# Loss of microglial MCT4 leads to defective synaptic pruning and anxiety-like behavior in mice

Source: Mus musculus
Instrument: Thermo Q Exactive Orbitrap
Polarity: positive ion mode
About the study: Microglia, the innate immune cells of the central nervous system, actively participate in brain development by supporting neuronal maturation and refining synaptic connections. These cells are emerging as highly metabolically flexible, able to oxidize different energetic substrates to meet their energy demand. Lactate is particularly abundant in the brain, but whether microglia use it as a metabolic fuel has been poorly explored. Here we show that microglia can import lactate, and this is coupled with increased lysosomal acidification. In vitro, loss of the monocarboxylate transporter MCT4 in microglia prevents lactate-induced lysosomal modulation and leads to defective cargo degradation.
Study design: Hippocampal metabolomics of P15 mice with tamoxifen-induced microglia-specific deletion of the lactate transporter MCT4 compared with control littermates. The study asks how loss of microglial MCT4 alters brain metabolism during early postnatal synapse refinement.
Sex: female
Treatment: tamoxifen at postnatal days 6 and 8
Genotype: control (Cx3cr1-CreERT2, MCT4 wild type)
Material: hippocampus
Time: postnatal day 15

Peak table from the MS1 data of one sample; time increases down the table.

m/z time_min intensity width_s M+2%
402.735 1.88 4.4e4 5 -
143.082 1.88 2.3e4 2 -
610.336 1.89 6.7e4 9 -
385.754 1.89 4.7e4 6 -
770.563 1.89 1.7e4 4 -
101.071 1.90 5.8e5 10 -
418.748 1.90 4.2e5 7 -
496.340 1.90 2.3e5 8 -
502.293 1.90 1.5e5 7 -
810.596 1.90 1.5e5 7 -
394.242 1.90 1.4e5 5 -
754.537 1.90 1.2e5 5 -
768.555 1.90 8.3e4 5 -
401.246 1.90 8.1e4 5 -
84.619 1.90 7.5e4 3 -
570.283 1.90 6.8e4 5 -
828.552 1.90 6.7e4 5 -
703.575 1.90 5.6e4 7 -
85.061 1.90 5.1e4 2 -
747.609 1.90 4.9e4 5 -
708.545 1.90 4.3e4 4 -
409.259 1.90 3.3e4 3 -
416.337 1.90 3.1e4 2 -
775.546 1.90 3.0e4 6 -
666.362 1.90 2.9e4 2 -
765.526 1.90 2.8e4 5 -
179.064 1.90 2.8e4 2 -
403.743 1.90 2.4e4 3 -
155.047 1.90 4.5e5 1 -
205.060 1.90 2.9e5 1 -
127.016 1.90 2.4e5 1 -
752.559 1.90 6.9e4 7 -
406.759 1.90 4.9e4 5 -
417.751 1.90 4.3e4 3 -
704.523 1.90 4.2e4 5 -
718.575 1.90 3.0e4 5 -
526.314 1.90 2.9e4 3 -
733.611 1.90 2.5e4 4 -
84.284 1.91 2.5e4 5 -
758.570 1.92 7.0e5 6 -
706.539 1.92 3.8e5 6 -
788.617 1.92 2.6e5 6 -
787.605 1.92 2.3e5 6 -
792.555 1.92 2.3e5 6 22
84.508 1.92 2.3e5 6 -
226.180 1.92 1.7e5 1 -
832.586 1.92 1.5e5 6 -
731.607 1.92 1.3e5 6 -
780.554 1.92 1.1e5 6 -
428.269 1.92 1.1e5 1 -
244.191 1.92 1.1e5 1 -
750.544 1.92 1.1e5 6 -
84.619 1.92 1.1e5 3 -
86.951 1.92 1.0e5 4 -
730.539 1.92 9.3e4 6 -
724.528 1.92 8.4e4 6 -
232.137 1.92 8.1e4 1 -
207.124 1.92 7.9e4 1 -
184.074 1.92 7.6e4 3 -
81.393 1.92 7.5e4 5 -
769.558 1.92 7.1e4 3 -
774.542 1.92 6.5e4 3 -
764.523 1.92 5.8e4 6 -
812.616 1.92 4.9e4 6 -
87.062 1.92 4.6e4 6 -
811.602 1.92 4.4e4 4 -
89.617 1.92 4.2e4 4 -
798.538 1.92 3.8e4 2 -
771.575 1.92 3.6e4 3 -
357.302 1.92 3.4e4 4 -
854.569 1.92 3.4e4 4 -
749.532 1.92 3.4e4 4 -
184.069 1.92 3.3e4 2 -
753.562 1.92 3.3e4 3 -
297.243 1.92 3.2e4 3 -
295.227 1.92 3.0e4 3 -
89.841 1.92 2.8e4 7 -
740.523 1.92 2.7e4 4 -
704.579 1.92 2.6e4 2 -
880.512 1.92 2.6e4 1 -
621.304 1.92 2.1e4 3 -
814.629 1.92 2.0e4 3 -
400.766 1.92 2.0e4 3 -
406.267 1.92 1.5e4 2 -
300.290 1.92 4.3e5 2 -
282.279 1.92 1.7e5 2 -
757.558 1.92 5.1e4 6 -
766.539 1.92 3.5e4 7 -
246.243 1.92 2.7e4 2 -
783.070 1.92 2.5e4 3 -
774.031 1.92 1.6e4 3 -
778.574 1.92 1.5e4 3 -
68.993 1.94 4.2e4 1 -
412.779 1.94 1.4e4 3 -
77.043 1.94 1.3e4 3 -
733.558 1.94 7.1e5 6 -
808.586 1.94 6.9e5 6 -
807.574 1.94 4.6e5 6 -
786.602 1.94 4.0e5 6 -
374.212 1.94 1.7e5 1 -
520.340 1.94 1.5e5 2 -
746.606 1.94 1.2e5 3 -
789.620 1.94 1.2e5 6 -
104.107 1.94 9.9e4 1 -
833.589 1.94 8.7e4 3 -
530.324 1.94 6.8e4 1 -
729.591 1.94 4.4e4 3 -
81.617 1.94 3.5e4 5 -
81.505 1.94 3.1e4 2 -
90.009 1.94 3.1e4 2 -
74.071 1.94 2.9e4 2 -
678.508 1.94 2.8e4 3 -
791.543 1.94 2.8e4 1 -
284.295 1.94 2.8e4 3 -
111.024 1.94 2.8e4 2 -
84.731 1.94 2.5e4 1 -
799.039 1.94 2.5e4 1 -
813.619 1.94 2.3e4 3 -
764.598 1.94 2.1e4 2 -
622.409 1.94 2.0e4 3 -
87.399 1.94 1.9e4 1 -
705.526 1.94 1.9e4 3 -
307.212 1.94 1.7e4 3 -
795.574 1.94 1.6e4 3 -
778.538 1.94 1.6e4 1 -
343.267 1.94 1.4e4 3 -
356.389 1.94 1.3e4 3 -
147.984 1.94 1.3e4 4 -
132.048 1.94 1.2e4 2 -
181.989 1.96 4.7e3 5 -
76.039 1.97 3.0e5 3 -
388.227 1.97 2.4e5 2 -
99.081 1.97 2.5e4 2 -
328.721 1.97 2.2e4 2 -
214.180 1.97 2.0e4 2 -
858.601 1.97 1.1e4 10 -
407.261 1.97 7.1e3 5 -
381.330 1.97 6.6e3 4 -
187.127 1.97 6.4e3 6 -
772.525 1.97 6.2e3 5 -
105.045 1.97 5.9e3 4 -
392.732 1.97 5.9e3 3 -
190.144 1.97 5.8e3 6 -
107.060 1.97 4.8e3 3 -
835.535 1.97 4.0e3 5 -
781.592 1.98 5.6e3 4 -
482.324 1.99 3.5e4 3 -
132.035 1.99 2.2e4 2 -
745.557 1.99 1.8e4 5 -
839.636 1.99 1.8e4 5 -
90.009 1.99 1.3e4 3 -
331.217 1.99 1.3e4 2 -
125.000 1.99 1.2e4 5 -
81.729 1.99 1.0e4 5 -
570.356 1.99 9.9e3 2 -
217.105 1.99 9.8e3 10 -
775.037 1.99 8.1e3 4 -
87.174 1.99 7.1e3 5 -
774.601 1.99 6.4e3 5 -
417.751 1.99 6.2e3 2 -
105.954 1.99 6.1e3 4 -
608.393 1.99 5.8e3 4 -
797.590 1.99 5.7e3 7 -
354.933 1.99 5.4e3 4 -
416.265 1.99 5.4e3 3 -
729.524 1.99 5.2e3 5 -
84.508 1.99 1.4e5 5 -
404.223 1.99 1.5e4 2 -
87.399 1.99 1.2e4 6 -
754.570 1.99 5.2e3 10 -
163.076 2.00 6.3e4 2 -
246.152 2.00 5.6e4 2 -
149.024 2.00 2.1e4 1 -
136.022 2.00 1.7e4 2 -
84.284 2.00 1.7e4 7 -
84.731 2.00 1.3e4 2 -
472.343 2.00 1.0e4 2 -
421.771 2.00 1.0e4 3 -
782.645 2.00 9.2e3 6 -
812.046 2.00 8.9e3 4 -
281.248 2.00 7.4e3 5 -
742.538 2.00 7.1e3 5 -
566.346 2.00 6.4e3 3 -
364.358 2.00 6.1e3 4 -
860.612 2.00 5.9e3 2 -
94.065 2.00 4.9e3 5 -
818.570 2.00 4.7e3 2 -
797.530 2.00 4.3e3 6 -
389.727 2.00 3.8e3 5 -
881.516 2.00 3.7e3 7 -
261.110 2.01 3.7e4 2 -
239.128 2.01 2.8e4 2 -
304.300 2.01 6.6e3 3 -
89.507 2.02 7.2e4 3 -
228.196 2.02 6.9e4 2 -
398.327 2.02 3.1e4 4 -
233.079 2.02 4.3e3 4 -
496.340 2.03 2.4e5 3 4
223.064 2.03 8.6e4 1 -
242.926 2.03 1.3e4 5 -
296.147 2.03 1.1e4 2 -
760.514 2.03 1.1e4 5 -
518.322 2.03 9.6e3 2 -
226.952 2.03 9.1e3 3 -
163.112 2.03 8.7e3 4 -
820.526 2.03 8.4e3 4 -
761.661 2.03 5.5e3 8 -
746.569 2.03 4.5e3 3 -
152.047 2.03 4.5e3 5 -
836.545 2.03 4.1e3 6 -
815.635 2.03 4.1e3 9 -
837.619 2.03 4.0e3 2 -
788.521 2.03 3.8e3 6 -
132.048 2.03 3.3e3 6 -
316.249 2.03 1.1e4 3 -
418.238 2.04 1.0e4 3 -
856.513 2.04 3.2e3 6 -
716.523 2.04 2.9e3 6 -
113.071 2.05 2.8e4 2 -
289.216 2.06 1.3e4 2 -
796.526 2.06 4.2e3 7 -
779.578 2.07 4.3e3 9 -
144.982 2.08 3.2e5 4 -
158.154 2.08 1.2e5 3 -
130.534 2.08 7.3e4 4 -
267.174 2.08 1.7e4 2 -
78.503 2.08 3.5e3 3 -
432.760 2.08 3.5e3 6 -
743.543 2.08 2.7e3 10 -
415.212 2.09 2.1e5 3 -
432.239 2.09 6.3e4 3 -
602.273 2.09 9.1e3 4 -
89.729 2.09 5.1e3 4 -
410.762 2.09 4.2e3 6 -
844.586 2.09 2.8e3 8 -
813.526 2.09 1.0e4 6 -
420.284 2.09 2.8e3 4 -
403.743 2.09 2.7e3 8 -
105.042 2.10 7.5e4 3 -
343.296 2.10 6.3e3 4 -
113.071 2.12 3.0e4 2 -
812.523 2.12 2.1e4 10 -
117.066 2.12 1.1e4 2 -
75.055 2.12 8.1e3 3 -
268.227 2.12 4.3e3 2 -
400.272 2.12 2.8e3 6 -
84.057 2.14 1.8e4 2 -
143.061 2.14 3.0e3 6 -
111.522 2.14 2.9e3 3 -
278.248 2.15 6.7e3 3 -
338.342 2.15 5.8e3 6 -
364.358 2.15 4.3e3 5 -
374.319 2.15 3.6e3 4 -
413.306 2.16 3.5e3 4 -
342.337 2.16 3.4e3 4 -
760.643 2.16 3.4e3 3 -
448.343 2.17 8.8e3 8 -
727.547 2.17 5.5e3 13 -
81.617 2.17 5.5e3 4 -
87.399 2.17 3.7e3 5 -
144.982 2.18 4.0e5 3 -
814.536 2.18 9.2e3 11 -
409.347 2.18 3.4e3 4 -
105.042 2.19 2.0e5 2 -
104.107 2.19 6.1e4 3 -
74.071 2.19 5.1e4 2 -
90.977 2.19 3.2e4 2 -
79.990 2.19 3.1e4 2 -
122.925 2.19 2.8e4 2 -
111.020 2.19 2.1e4 15 -
122.547 2.19 2.0e4 15 -
89.507 2.19 1.7e4 6 -
84.058 2.19 1.7e4 3 -
106.951 2.19 1.5e4 3 -
103.955 2.19 1.2e4 3 -
242.926 2.19 9.2e3 3 -
132.004 2.19 7.8e3 4 -
173.079 2.19 7.4e3 3 -
152.022 2.19 6.0e3 3 -
189.053 2.19 5.2e3 3 -
124.923 2.19 5.0e3 2 -
94.065 2.19 4.7e3 2 -
158.964 2.19 4.5e3 2 -
186.186 2.19 4.2e3 3 -
81.988 2.19 3.3e3 3 -
84.067 2.19 2.7e3 4 -
281.190 2.21 9.7e3 2 -
280.264 2.22 8.3e4 2 -
263.237 2.22 4.4e3 2 -
84.284 2.22 3.4e3 3 -
105.042 2.23 7.8e4 3 -
74.071 2.23 2.0e4 3 -
267.173 2.23 1.1e4 4 -
163.076 2.26 5.4e4 2 -
296.259 2.26 5.4e4 2 -
343.154 2.26 2.5e4 2 -
365.137 2.26 2.4e4 2 -
360.181 2.26 1.1e4 2 -
381.110 2.26 7.6e3 2 -
118.065 2.26 5.5e3 2 -
385.347 2.26 4.5e3 4 -
279.232 2.26 4.0e3 2 -
318.241 2.26 2.9e3 3 -
81.617 2.26 4.3e3 7 -
89.617 2.26 3.7e3 4 -
101.071 2.29 3.9e5 14 -
124.087 2.29 6.8e4 8 -
84.508 2.29 3.0e4 2 -
79.990 2.29 2.4e4 7 -
74.097 2.29 1.7e4 5 -
102.034 2.29 8.7e3 9 -
102.055 2.29 4.5e3 13 -
144.982 2.30 4.7e5 10 -
146.981 2.30 2.1e5 10 -
105.042 2.30 1.9e5 7 -
104.107 2.30 7.8e4 5 -
140.082 2.30 7.3e4 2 -
557.095 2.30 5.4e4 2 36
113.071 2.30 4.4e4 2 -
81.045 2.30 3.6e4 2 -
74.071 2.30 3.5e4 5 -
76.039 2.30 2.7e4 32 -
86.097 2.30 2.5e4 8 -
536.166 2.30 2.5e4 4 28
482.325 2.30 1.6e4 20 -
117.066 2.30 1.4e4 2 -
95.060 2.30 1.1e4 3 -
179.093 2.30 1.1e4 3 -
71.061 2.30 1.1e4 3 -
75.055 2.30 9.4e3 2 -
820.526 2.30 6.8e3 3 -
97.076 2.30 6.6e3 2 -
541.121 2.30 6.5e3 3 34
519.140 2.30 6.5e3 4 -
375.215 2.30 5.0e3 3 -
88.112 2.30 4.5e3 4 -
118.123 2.30 3.5e3 11 -
523.359 2.31 4.2e3 16 -
81.505 2.32 3.6e3 5 -
84.731 2.32 2.9e3 6 -
321.316 2.32 5.2e3 3 -
226.952 2.34 3.0e3 8 -
132.035 2.35 3.0e3 7 -
298.274 2.36 3.5e4 2 -
280.264 2.36 2.0e4 2 -
283.263 2.36 5.2e3 6 -
87.398 2.36 2.9e3 8 -
299.259 2.36 2.7e3 4 -
305.269 2.37 5.2e3 3 -
272.259 2.37 2.8e3 4 -
367.336 2.37 1.8e4 3 -
140.082 2.37 6.2e3 4 -
85.393 2.37 4.8e3 5 -
84.284 2.37 4.3e3 9 -
322.295 2.37 3.9e3 2 -
261.243 2.37 3.0e3 3 -
84.508 2.38 3.1e4 6 -
278.248 2.38 7.5e3 3 -
87.062 2.38 5.6e3 8 -
156.042 2.38 5.1e3 6 -
522.356 2.39 1.3e4 21 -
81.505 2.39 3.9e3 5 -
83.058 2.40 1.8e4 3 -
327.272 2.40 1.0e4 11 -
85.505 2.40 2.7e3 4 -
105.042 2.41 1.6e5 3 -
104.107 2.41 7.5e4 3 -
84.508 2.41 3.7e4 3 -
84.058 2.41 2.1e4 14 -
738.508 2.41 9.8e3 15 -
84.284 2.41 5.3e3 4 -
89.841 2.41 4.4e3 11 -
112.018 2.42 8.9e3 8 -
411.741 2.42 6.9e3 8 -
85.505 2.44 4.7e3 4 -
838.537 2.44 3.0e3 11 -
834.530 2.44 2.9e3 6 -
124.087 2.45 8.9e4 2 -
526.293 2.45 6.6e4 4 5
788.617 2.45 6.2e4 12 -
816.555 2.45 4.1e4 9 19
798.542 2.45 1.7e4 12 -
704.524 2.45 1.5e4 10 -
424.343 2.45 1.5e4 8 -
790.624 2.45 7.4e3 10 -
770.511 2.45 6.9e3 4 -
772.525 2.45 6.4e3 4 -
81.505 2.45 6.2e3 4 -
89.841 2.45 5.8e3 2 -
795.573 2.45 5.3e3 9 -
839.636 2.45 5.2e3 9 -
524.371 2.45 5.1e3 7 -
354.320 2.45 4.8e3 2 -
796.525 2.45 4.0e3 10 -
359.241 2.45 3.7e3 5 -
89.729 2.45 3.4e3 4 -
410.849 2.45 3.0e3 5 -
144.988 2.45 3.0e3 6 -
89.953 2.45 2.9e3 9 -
84.395 2.45 2.9e3 7 -
